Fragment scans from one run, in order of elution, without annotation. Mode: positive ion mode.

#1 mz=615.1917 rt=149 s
vs (60-100%)	337.103
s (25-60%)	301.069
m (5-25%)	146.069, 319.089, 323.059, 335.049, 338.113, 347.066, 351.978, 394.120, 431.031, 466.666, 468.959, 494.082, 546.089, 558.025
w (0-5%)	186.024, 286.130, 334.147, 339.037, 339.111, 351.043, 464.119, 480.979, 486.074

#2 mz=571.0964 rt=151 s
vs (60-100%)	301.073
m (5-25%)	293.013, 302.075, 303.068
w (0-5%)	146.067, 204.043, 226.023, 279.091, 294.012, 311.022, 319.083, 345.004, 363.010

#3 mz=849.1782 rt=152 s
vs (60-100%)	301.073
m (5-25%)	293.013, 302.075
w (0-5%)	294.012, 303.070, 319.082

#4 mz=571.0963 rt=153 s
vs (60-100%)	301.073
m (5-25%)	293.015, 302.076
w (0-5%)	226.024, 271.029, 294.017, 303.069, 311.028, 319.088, 363.005

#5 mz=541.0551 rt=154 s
vs (60-100%)	156.011, 271.031
m (5-25%)	108.044, 157.015, 272.035
w (0-5%)	92.050, 116.029, 158.008, 177.973, 273.030

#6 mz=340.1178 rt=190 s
vs (60-100%)	282.076
s (25-60%)	182.060, 210.054
m (5-25%)	254.047, 255.045, 283.079, 340.119
w (0-5%)	105.035, 108.043, 112.920, 117.067, 149.016, 152.006, 154.061, 163.079, 164.995, 181.059, 183.064, 183.857, 184.877, 186.056, 195.070, 195.975, 196.072, 208.038, 211.056, 226.049, 236.072, 256.065, 270.901, 270.925, 272.054, 279.890, 282.352, 284.085, 287.959

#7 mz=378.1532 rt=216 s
vs (60-100%)	332.114
s (25-60%)	350.123
m (5-25%)	194.118, 201.116, 245.106, 255.092, 272.091, 273.098, 290.107, 333.116, 351.127
w (0-5%)	142.082, 150.090, 161.005, 164.114, 173.085, 176.106, 188.112, 191.125, 197.045, 198.092, 200.111, 204.969, 205.025, 217.112, 225.958, 227.095, 247.020, 256.098, 260.056, 260.127, 269.934, 291.106, 304.111, 333.159, 355.165

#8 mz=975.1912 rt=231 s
vs (60-100%)	355.045
m (5-25%)	311.075, 333.063, 356.045, 357.039, 697.054
w (0-5%)	138.054, 236.108, 334.054, 349.031, 358.049, 385.058, 407.054, 445.971, 520.012, 524.909, 673.352, 685.042, 720.836, 763.816, 770.747, 771.974, 800.883, 834.371, 843.927, 847.404

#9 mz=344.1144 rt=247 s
vs (60-100%)	298.071, 316.081
s (25-60%)	317.085
m (5-25%)	155.965, 158.056, 160.910, 163.077, 172.081, 200.899, 205.011, 227.992, 229.075, 270.078, 274.077, 299.039, 299.073, 316.169
w (0-5%)	197.010, 205.035, 253.017

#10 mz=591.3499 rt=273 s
vs (60-100%)	278.190
m (5-25%)	233.133, 279.193
w (0-5%)	91.056, 117.070, 179.085, 191.085, 218.109, 234.136, 280.197

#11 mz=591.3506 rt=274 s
vs (60-100%)	278.191
m (5-25%)	233.133, 234.135, 279.195
w (0-5%)	91.053, 105.070, 117.069, 129.068, 178.078, 191.086, 192.084, 280.198, 296.999

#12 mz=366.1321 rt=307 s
vs (60-100%)	366.132
m (5-25%)	234.888, 283.143, 334.105
w (0-5%)	158.994, 215.910, 232.930, 265.104, 350.892

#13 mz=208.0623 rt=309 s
vs (60-100%)	184.113
m (5-25%)	156.079, 185.115
w (0-5%)	90.946, 109.037, 120.084, 129.033, 129.073, 137.063, 141.036, 141.070, 142.968, 148.090, 151.074, 158.053, 168.082, 169.079, 179.911, 182.102, 186.118, 196.114

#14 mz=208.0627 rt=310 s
vs (60-100%)	184.110
m (5-25%)	107.048, 119.072, 124.084, 135.030, 149.829, 151.907, 154.068, 155.081, 156.077, 180.978, 181.090, 185.117

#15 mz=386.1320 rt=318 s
vs (60-100%)	229.107
s (25-60%)	230.117, 231.124
m (5-25%)	108.055, 202.097, 215.093, 232.135, 239.060, 245.108, 305.131, 320.153
w (0-5%)	92.050, 106.066, 110.032, 126.067, 140.079, 156.006, 162.007, 162.099, 172.064, 173.056, 183.070, 187.079, 193.032, 201.107, 202.961, 215.022, 217.099, 232.065, 232.915, 263.009, 276.885, 295.064, 311.071, 321.142, 365.861

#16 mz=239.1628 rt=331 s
vs (60-100%)	212.107
s (25-60%)	184.111
m (5-25%)	84.999, 119.083, 127.968, 131.101, 147.979, 190.049, 196.111, 200.126, 211.924, 213.112, 214.109

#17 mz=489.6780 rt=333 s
vs (60-100%)	333.112, 342.117
s (25-60%)	268.097, 314.087, 319.096, 328.102
m (5-25%)	269.101, 286.108, 305.081, 316.085, 329.106, 334.108, 343.121, 388.108, 489.677
w (0-5%)	240.070, 242.117, 258.081, 276.092, 280.067, 287.111, 294.102, 298.076, 306.086, 315.091, 320.100, 330.099, 333.250, 335.106, 342.067, 344.116, 360.076, 370.097, 378.086, 389.110, 406.119

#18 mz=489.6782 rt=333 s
vs (60-100%)	268.097, 328.102, 333.112, 342.118
s (25-60%)	314.086, 319.097
m (5-25%)	269.101, 286.108, 305.082, 316.085, 329.104, 334.102, 343.120, 370.097, 378.087, 388.107, 489.677
w (0-5%)	212.108, 240.070, 242.118, 258.079, 270.104, 276.091, 280.064, 287.111, 294.102, 298.076, 315.090, 320.099, 333.249, 335.106, 342.068, 344.114, 360.076, 389.112, 406.117

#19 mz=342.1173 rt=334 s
vs (60-100%)	268.097
s (25-60%)	334.097
m (5-25%)	184.113, 212.107, 258.081, 269.101, 276.091, 280.065, 286.108, 294.102, 298.076, 305.081, 314.086, 316.086, 319.097, 328.102, 333.113, 342.117
w (0-5%)	213.112, 240.069, 240.101, 241.109, 242.118, 259.085, 270.104, 287.110, 292.088, 295.105, 299.079, 317.090, 324.055, 335.102

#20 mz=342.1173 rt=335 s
vs (60-100%)	268.096
s (25-60%)	286.108, 334.096
m (5-25%)	184.113, 212.108, 240.074, 258.080, 269.100, 276.092, 280.065, 294.101, 298.075, 314.084, 316.087, 319.097, 328.102, 333.112
w (0-5%)	185.117, 196.108, 213.112, 241.112, 242.119, 259.085, 270.102, 287.109, 295.106, 299.076, 300.084, 305.082, 310.094, 317.090, 335.102, 336.103, 342.114

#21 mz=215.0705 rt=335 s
vs (60-100%)	184.113, 212.108
m (5-25%)	147.069, 162.090, 168.083, 185.113, 213.108
w (0-5%)	115.055, 117.047, 119.948, 121.016, 133.075, 133.929, 145.074, 145.973, 152.952, 157.075, 169.951, 172.068, 173.093, 185.061, 187.103, 188.108, 190.081, 196.859, 198.008, 200.105, 203.893

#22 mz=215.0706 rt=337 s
vs (60-100%)	184.114, 212.106
s (25-60%)	144.084, 162.095, 197.084
m (5-25%)	103.008, 131.931, 135.087, 145.065, 146.069, 151.939, 152.059, 156.079, 170.094, 172.070, 174.051, 182.913, 190.125, 195.109, 200.109, 213.108

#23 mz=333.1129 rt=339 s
vs (60-100%)	149.059, 313.206, 331.211
s (25-60%)	105.029, 106.036, 134.885, 175.123, 194.044, 196.062, 217.036, 222.169, 247.088, 252.955, 255.063, 262.875, 288.909, 289.123, 306.076, 308.093
m (5-25%)	192.054

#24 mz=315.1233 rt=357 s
vs (60-100%)	105.033, 149.060, 268.095
m (5-25%)	106.039, 134.010, 150.064, 179.036, 184.113, 184.133, 194.926, 269.098, 286.114, 287.106, 296.927, 313.128
w (0-5%)	114.964, 123.112, 125.103, 174.900, 210.007, 212.106, 220.166, 285.062, 313.206

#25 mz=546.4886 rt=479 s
vs (60-100%)	546.493
m (5-25%)	123.120, 137.133, 147.102, 159.120, 177.166, 185.959, 191.184, 218.186, 219.213, 287.752, 316.381, 322.278, 323.302, 329.943, 351.772, 368.683, 380.745, 381.736, 384.758, 446.737, 464.343, 467.659, 468.695, 484.672, 488.670, 528.472, 529.480

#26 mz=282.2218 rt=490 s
vs (60-100%)	134.096, 282.223
m (5-25%)	115.964, 116.969, 148.962, 150.959, 174.869, 185.866, 188.855, 190.874, 192.875, 208.884, 210.126, 210.884, 211.139, 212.871, 215.889, 217.897, 218.865, 220.870, 224.906, 226.890, 227.892, 228.894, 230.890, 233.899, 246.906, 256.892
w (0-5%)	121.076, 135.971, 185.086, 200.861, 207.885, 209.898, 221.872, 231.896

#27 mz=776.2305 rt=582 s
vs (60-100%)	299.060, 355.070
s (25-60%)	223.066, 356.070, 359.029, 429.086
m (5-25%)	167.057, 169.036, 225.038, 239.089, 262.839, 281.052, 285.014, 297.085, 298.084, 326.958, 341.017, 342.995, 357.068, 358.053, 360.033, 361.026, 371.095, 372.098, 373.100, 413.065, 415.040, 430.086
w (0-5%)	221.078, 221.113, 248.907, 268.996, 300.065, 302.053, 374.071, 445.123

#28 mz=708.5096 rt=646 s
vs (60-100%)	495.267, 551.327, 607.392
s (25-60%)	496.269, 552.333, 608.393, 663.452, 664.457
m (5-25%)	439.205, 440.202, 609.394
w (0-5%)	175.031, 176.067, 207.075, 212.136, 304.850, 364.939, 368.786, 383.137, 495.373, 497.271, 553.333, 608.561, 610.411, 665.457, 705.811, 708.509

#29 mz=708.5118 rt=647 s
vs (60-100%)	495.266, 551.327, 607.394
s (25-60%)	439.202, 496.270, 552.332, 608.399, 663.452
m (5-25%)	226.949, 269.003, 440.198, 497.271, 553.336, 664.470, 665.451
w (0-5%)	170.036, 196.870, 203.034, 242.935, 244.966, 256.818, 275.873, 364.175, 372.007, 380.877, 383.148, 441.202, 495.332, 530.087, 551.270, 554.338, 557.973, 608.505, 609.403, 610.408, 666.462

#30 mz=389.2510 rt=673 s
vs (60-100%)	389.250
m (5-25%)	319.137, 342.240, 387.236

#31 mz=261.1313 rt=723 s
vs (60-100%)	261.131
m (5-25%)	109.109, 115.966, 120.069, 124.087, 134.073, 160.104, 164.070, 166.101, 175.125, 179.131, 187.005, 194.097, 201.101, 201.129, 203.028, 214.130, 219.162, 242.191
w (0-5%)	167.066, 221.122

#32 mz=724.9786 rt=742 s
vs (60-100%)	701.962
s (25-60%)	683.948, 703.960
m (5-25%)	582.030, 602.016, 681.959, 685.955, 702.961, 704.962, 711.953, 713.953
w (0-5%)	105.035, 121.970, 179.001, 202.898, 222.085, 248.908, 270.948, 284.918, 401.029, 453.246, 553.995, 561.007, 622.043, 626.940, 637.941, 642.341, 663.947, 664.959, 684.949, 686.096, 702.205, 705.530, 712.953, 714.996, 724.978

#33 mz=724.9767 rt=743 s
vs (60-100%)	701.966
s (25-60%)	703.957
m (5-25%)	582.020, 602.015, 663.949, 681.954, 683.954, 685.956, 702.971, 704.957, 711.952, 713.960
w (0-5%)	212.142, 237.101, 255.889, 281.169, 318.805, 335.905, 350.217, 498.823, 530.282, 555.661, 577.139, 596.311, 599.924, 622.031, 623.626, 637.931, 642.543, 644.514, 661.946, 682.965, 684.954, 695.937, 712.952, 718.839

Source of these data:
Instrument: impact
Run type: standard
Method: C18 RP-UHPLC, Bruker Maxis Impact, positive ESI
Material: standard mix (sulfamethazine, sulfadimethoxine)
Project: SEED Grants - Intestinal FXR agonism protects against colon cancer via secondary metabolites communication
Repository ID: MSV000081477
